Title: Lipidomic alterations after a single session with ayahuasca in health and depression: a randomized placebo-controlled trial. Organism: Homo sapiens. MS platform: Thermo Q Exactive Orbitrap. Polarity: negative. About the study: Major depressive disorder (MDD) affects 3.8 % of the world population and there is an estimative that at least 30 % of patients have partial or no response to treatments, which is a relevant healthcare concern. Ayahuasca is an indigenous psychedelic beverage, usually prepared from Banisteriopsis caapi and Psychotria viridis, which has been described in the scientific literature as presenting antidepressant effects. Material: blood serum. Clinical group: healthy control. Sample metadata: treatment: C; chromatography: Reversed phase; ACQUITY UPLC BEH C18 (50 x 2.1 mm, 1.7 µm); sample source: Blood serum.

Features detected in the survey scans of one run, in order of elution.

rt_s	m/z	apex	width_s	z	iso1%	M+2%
26	552.766	1.1e5	22	-	-	-
26	299.150	9.9e4	31	-	-	-
27	550.860	1.3e5	20	-	-	-
27	350.872	1.0e5	19	-	-	-
27	484.914	8.8e4	12	-	-	-
27	393.904	4.0e5	13	-	-	-
27	550.769	3.7e5	17	-	-	-
27	412.825	2.6e5	18	-	-	-
27	237.950	2.3e5	20	-	-	-
28	408.933	1.4e5	23	-	-	-
28	598.821	1.3e5	20	-	-	-
28	436.858	1.1e5	28	-	-	-
28	394.863	1.0e5	19	-	-	-
28	227.093	8.7e4	14	-	-	-
29	434.861	5.3e5	28	-	-	-
29	432.832	2.3e5	24	-	-	-
29	471.882	1.7e5	12	-	-	-
29	315.935	1.3e5	11	-	-	-
29	766.690	1.2e5	19	-	-	-
29	690.710	1.0e5	7	-	-	-
29	529.852	1.0e5	11	-	-	-
29	572.805	2.2e5	28	-	-	-
29	316.926	1.2e5	12	-	-	-
29	689.713	8.8e4	15	-	-	-
29	199.053	8.3e4	16	-	-	-
30	295.920	5.4e5	17	-	-	-
30	236.953	3.0e5	22	-	-	-
30	375.894	2.1e5	20	-	-	-
30	449.846	2.0e5	22	-	-	-
30	512.838	1.9e5	27	-	-	-
30	452.873	1.2e5	21	-	-	-
30	298.966	1.2e5	23	-	-	-
31	230.935	1.4e5	9	-	-	-
31	313.239	9.6e4	10	-	-	-
31	210.939	8.9e4	9	-	-	-
32	547.863	2.4e5	11	1	38	36
32	435.861	1.7e5	23	-	-	-
32	376.944	1.7e5	16	-	-	-
32	630.744	1.7e5	17	-	-	-
32	190.895	1.5e5	17	-	-	-
32	376.891	1.3e5	26	-	-	-
32	451.875	2.4e5	12	-	-	-
32	188.898	2.1e5	18	-	-	-
32	378.941	9.3e4	22	-	-	-
33	433.955	1.4e5	15	1	46	-
34	125.900	1.7e5	6	-	-	-
34	168.999	8.9e4	28	-	-	-
34	494.828	1.5e5	26	-	-	-
34	123.056	8.3e4	17	-	-	-
35	278.001	4.4e5	15	-	-	-
36	385.971	1.8e5	15	-	-	-
36	458.010	1.7e5	13	-	-	-
36	546.259	1.6e5	13	1	37	-
36	470.279	9.9e4	8	-	-	-
36	467.312	8.8e4	12	-	-	-
36	357.974	8.5e4	11	-	-	-
37	307.993	4.2e5	13	1	18	-
37	467.305	1.5e5	28	-	-	-
37	218.963	1.0e5	38	-	-	-
37	241.181	8.3e4	13	-	-	-
37	130.992	2.0e5	11	-	-	-
37	356.977	1.3e5	14	-	-	-
37	451.292	1.0e5	36	-	-	-
37	573.805	9.3e4	23	-	-	-
38	158.975	1.7e5	18	-	-	-
38	141.011	1.6e5	14	-	-	-
38	172.950	8.2e4	8	-	-	-
40	696.772	1.1e5	4	-	-	-
40	654.808	8.8e4	18	-	-	-
40	617.737	4.9e5	4	2	65	-
40	209.969	3.3e5	10	-	-	-
40	302.010	1.8e5	4	-	-	-
40	474.854	1.5e5	18	1	33	-
40	336.910	1.4e5	8	-	-	-
40	205.989	1.4e5	4	-	-	-
40	661.252	1.1e5	4	-	-	-
40	332.884	1.1e5	26	-	-	-
40	279.614	1.1e5	5	-	-	-
40	256.958	8.4e4	7	-	-	-
40	398.031	8.3e4	4	-	-	-
40	523.726	8.3e4	4	-	-	-
41	469.284	3.7e5	10	-	-	-
41	224.062	2.6e5	6	2	34	-
41	238.077	2.1e5	4	-	-	-
41	125.900	1.6e5	18	-	-	-
41	194.940	9.4e4	10	-	-	-
42	141.053	2.9e5	10	-	-	-
42	396.931	2.6e5	8	-	-	-
42	414.887	2.4e5	10	-	-	-
42	280.622	2.2e5	4	-	-	-
42	336.964	1.4e5	11	-	-	-
42	452.072	1.1e5	17	-	-	-
42	115.921	1.1e5	22	-	-	-
42	276.943	1.0e5	7	-	-	-
42	254.623	9.2e4	4	-	-	-
42	255.961	9.1e4	20	-	-	-
42	534.820	8.8e4	17	-	-	-
43	299.006	3.7e5	12	-	-	-
43	305.023	2.8e5	4	-	-	-
43	156.991	2.7e5	14	-	-	-
